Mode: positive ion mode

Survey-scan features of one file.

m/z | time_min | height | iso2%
186.107 | 0.39 | 2.5e4 | -
851.269 | 0.39 | 1.7e4 | 9
867.243 | 0.39 | 1.6e4 | -
361.185 | 0.39 | 1.5e4 | -
244.082 | 0.39 | 1.2e4 | -
345.214 | 0.39 | 1.0e4 | -
272.173 | 0.39 | 9.9e3 | -
362.015 | 0.39 | 9.6e3 | -
317.194 | 0.39 | 9.3e3 | -
369.251 | 0.39 | 8.2e3 | -
416.227 | 0.39 | 8.2e3 | -
517.266 | 0.39 | 7.9e3 | -
546.304 | 0.39 | 7.5e3 | -
403.086 | 0.39 | 7.4e3 | -
174.069 | 0.39 | 7.0e3 | -
314.079 | 0.39 | 6.8e3 | -
188.127 | 0.40 | 4.4e4 | -
160.133 | 0.40 | 4.0e4 | -
343.211 | 0.40 | 2.1e4 | -
176.038 | 0.40 | 1.5e4 | -
136.061 | 0.40 | 1.2e4 | -
112.049 | 0.40 | 1.1e4 | -
121.039 | 0.40 | 1.1e4 | -
123.054 | 0.40 | 1.0e4 | -
187.109 | 0.40 | 1.0e4 | -
201.033 | 0.40 | 9.8e3 | -
346.041 | 0.40 | 8.5e3 | -
353.094 | 0.40 | 8.3e3 | -
246.090 | 0.40 | 7.6e3 | -
373.220 | 0.40 | 7.4e3 | -
173.091 | 0.40 | 7.1e3 | -
194.048 | 0.40 | 7.0e3 | -
139.049 | 0.40 | 4.9e4 | -
192.159 | 0.40 | 2.0e4 | -
405.210 | 0.40 | 1.5e4 | -
218.058 | 0.40 | 1.3e4 | -
238.039 | 0.40 | 1.0e4 | -
327.070 | 0.40 | 7.9e3 | -
483.299 | 0.40 | 7.0e3 | -
306.133 | 0.40 | 6.2e3 | -
145.049 | 0.41 | 1.1e4 | -
204.380 | 0.41 | 1.0e4 | -
192.032 | 0.41 | 9.9e3 | -
270.955 | 0.42 | 1.6e4 | -
279.092 | 0.42 | 8.1e3 | -
193.930 | 0.43 | 8.3e3 | -
161.978 | 0.43 | 7.9e3 | 28
136.930 | 0.44 | 2.4e4 | -
292.199 | 0.44 | 6.6e3 | -
236.073 | 0.45 | 1.3e4 | -
195.968 | 0.46 | 1.9e4 | -
169.035 | 0.46 | 9.1e3 | -
270.952 | 0.47 | 1.7e4 | -
218.983 | 0.48 | 1.6e4 | -
306.997 | 0.48 | 1.4e4 | -
172.976 | 0.48 | 1.2e4 | -
232.013 | 0.48 | 9.7e3 | -
218.980 | 0.48 | 1.6e4 | -
128.018 | 0.51 | 1.0e4 | -
128.950 | 0.51 | 1.6e4 | -
156.041 | 0.51 | 9.8e3 | -
110.008 | 0.52 | 1.8e4 | -
146.027 | 0.52 | 1.3e4 | -
192.032 | 0.52 | 1.2e4 | -
316.055 | 0.52 | 4.0e4 | -
141.000 | 0.52 | 1.9e4 | -
77.038 | 0.52 | 1.6e4 | -
131.085 | 0.52 | 1.5e4 | -
88.022 | 0.52 | 1.3e4 | -
279.092 | 0.53 | 8.4e3 | -
202.038 | 0.53 | 1.7e4 | -
196.987 | 0.54 | 2.0e4 | -
434.118 | 0.54 | 1.4e4 | -
263.008 | 0.54 | 1.0e4 | -
334.124 | 0.54 | 6.2e3 | -
121.039 | 0.54 | 2.1e4 | -
112.050 | 0.54 | 1.8e4 | -
189.124 | 0.54 | 1.4e4 | -
186.112 | 0.54 | 1.1e4 | -
327.065 | 0.54 | 1.0e4 | -
371.111 | 0.54 | 8.6e3 | -
210.020 | 0.54 | 7.5e3 | -
368.989 | 0.54 | 7.3e3 | -
515.145 | 0.54 | 6.5e3 | -
124.038 | 0.55 | 1.9e4 | -
192.159 | 0.55 | 1.3e4 | -
324.057 | 0.55 | 1.1e4 | -
361.182 | 0.55 | 8.7e3 | -
237.027 | 0.55 | 3.6e4 | -
201.007 | 0.55 | 3.2e4 | -
110.013 | 0.55 | 3.2e4 | -
226.961 | 0.55 | 2.7e4 | -
110.976 | 0.55 | 2.5e4 | -
309.049 | 0.55 | 1.7e4 | -
136.023 | 0.55 | 1.7e4 | -
236.070 | 0.55 | 1.5e4 | -
119.018 | 0.55 | 1.5e4 | -
173.011 | 0.55 | 7.7e3 | -
154.036 | 0.55 | 7.5e3 | -
113.964 | 0.56 | 3.3e4 | 4
